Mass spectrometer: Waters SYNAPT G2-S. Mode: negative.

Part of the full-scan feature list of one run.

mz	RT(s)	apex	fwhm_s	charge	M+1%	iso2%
521.105	261	6.9e2	4	-	-	-
619.063	261	5.2e2	3	-	-	-
536.063	261	5.0e2	4	-	-	-
531.076	261	4.9e2	5	-	-	-
625.082	261	4.3e2	8	-	-	-
315.180	261	3.7e2	13	-	-	-
248.989	261	3.7e2	20	-	-	-
232.994	261	3.3e2	4	-	-	-
431.189	262	1.0e3	4	-	-	-
455.094	262	5.2e2	4	-	-	-
567.100	262	4.2e2	5	-	-	-
358.132	262	3.9e2	11	-	-	-
449.201	262	3.1e2	16	-	-	-
230.083	262	3.1e2	4	-	-	-
339.201	262	3.0e2	6	-	-	-
314.058	262	3.0e2	8	-	-	-
345.118	263	4.6e3	6	-	-	-
277.128	263	2.0e3	6	-	-	-
387.164	263	1.4e3	5	-	-	-
227.129	263	3.6e2	6	-	-	-
229.016	263	3.2e2	18	-	-	-
270.134	264	5.3e3	6	1	11	-
385.148	264	3.1e3	7	1	22	-
284.150	264	1.7e3	5	-	-	-
347.132	264	8.9e2	5	-	-	-
405.174	264	8.3e2	6	-	-	-
193.035	264	7.9e2	8	-	-	-
277.165	264	5.8e2	6	-	-	-
292.118	264	4.9e2	5	-	-	-
271.118	264	4.0e2	10	-	-	-
273.077	264	3.3e2	12	-	-	-
390.082	264	3.0e2	8	-	-	-
380.173	266	2.3e3	9	1	19	-
485.164	266	2.0e3	5	1	20	-
459.090	266	1.5e3	5	-	-	-
199.097	266	9.5e2	6	-	-	-
309.062	266	7.8e2	6	-	-	-
278.879	266	5.0e2	6	-	-	-
223.061	266	4.3e2	7	-	-	-
321.154	267	3.6e3	5	-	-	-
245.139	267	8.3e2	9	-	-	-
337.018	267	7.6e2	20	-	-	-
327.107	267	6.9e2	7	-	-	-
695.170	267	6.9e2	32	-	-	-
373.185	267	5.9e2	9	-	-	-
306.137	267	5.1e2	6	-	-	-
236.092	267	5.0e2	22	-	-	-
401.142	267	3.8e2	6	-	-	-
529.132	268	9.3e2	6	1	29	-
225.055	268	7.5e2	25	-	-	-
265.143	268	6.7e2	5	-	-	-
231.123	268	5.8e2	7	-	-	-
409.206	268	5.8e2	7	-	-	-
381.156	268	3.2e2	17	-	-	-
255.065	269	3.1e3	22	1	18	-
435.221	269	3.0e3	5	-	-	-
633.289	269	5.1e2	5	-	-	-
223.098	269	5.1e2	4	-	-	-
130.966	269	3.8e2	16	-	-	-
203.129	270	3.6e3	4	1	10	-
452.954	270	1.6e3	23	-	-	-
230.139	270	1.4e3	4	-	-	-
185.119	270	1.2e3	4	-	-	-
180.913	270	1.1e3	26	-	-	-
387.200	270	9.9e2	5	-	-	-
194.046	270	9.0e2	5	-	-	-
433.205	270	8.0e2	5	-	-	-
425.143	270	8.0e2	7	-	-	-
656.292	270	7.3e2	5	2	72	-
285.170	270	7.0e2	5	-	-	-
261.112	270	6.2e2	5	-	-	-
174.956	270	5.9e2	24	-	-	-
637.134	270	4.2e2	18	-	-	-
150.056	270	3.9e2	5	-	-	-
696.171	270	3.4e2	22	-	-	-
241.144	271	1.1e3	5	-	-	-
283.116	271	9.7e2	10	-	-	-
223.039	272	1.1e3	22	-	-	-
237.125	272	1.1e3	5	-	-	-
195.045	272	8.0e2	29	-	-	-
373.148	272	7.9e2	9	1	32	-
209.061	272	7.5e2	26	-	-	-
381.130	272	5.7e2	4	-	-	-
399.082	272	5.6e2	4	-	-	-
509.036	272	5.2e2	43	-	-	-
134.895	272	4.6e2	14	-	-	-
688.998	272	3.9e2	17	-	-	-
371.134	272	3.7e2	9	-	-	-
426.162	272	3.3e2	17	-	-	-
473.069	273	2.0e3	6	1	33	-
273.170	273	1.8e3	5	-	-	-
450.073	273	7.9e2	4	-	-	-
567.076	273	6.6e2	4	-	-	-
345.155	273	6.1e2	10	-	-	-
177.001	273	5.7e2	4	-	-	-
395.022	273	4.5e2	8	-	-	-
635.029	273	4.3e2	8	-	-	-
301.147	273	4.2e2	4	-	-	-
229.019	273	3.2e2	8	-	-	-
261.098	273	3.1e2	26	-	-	-
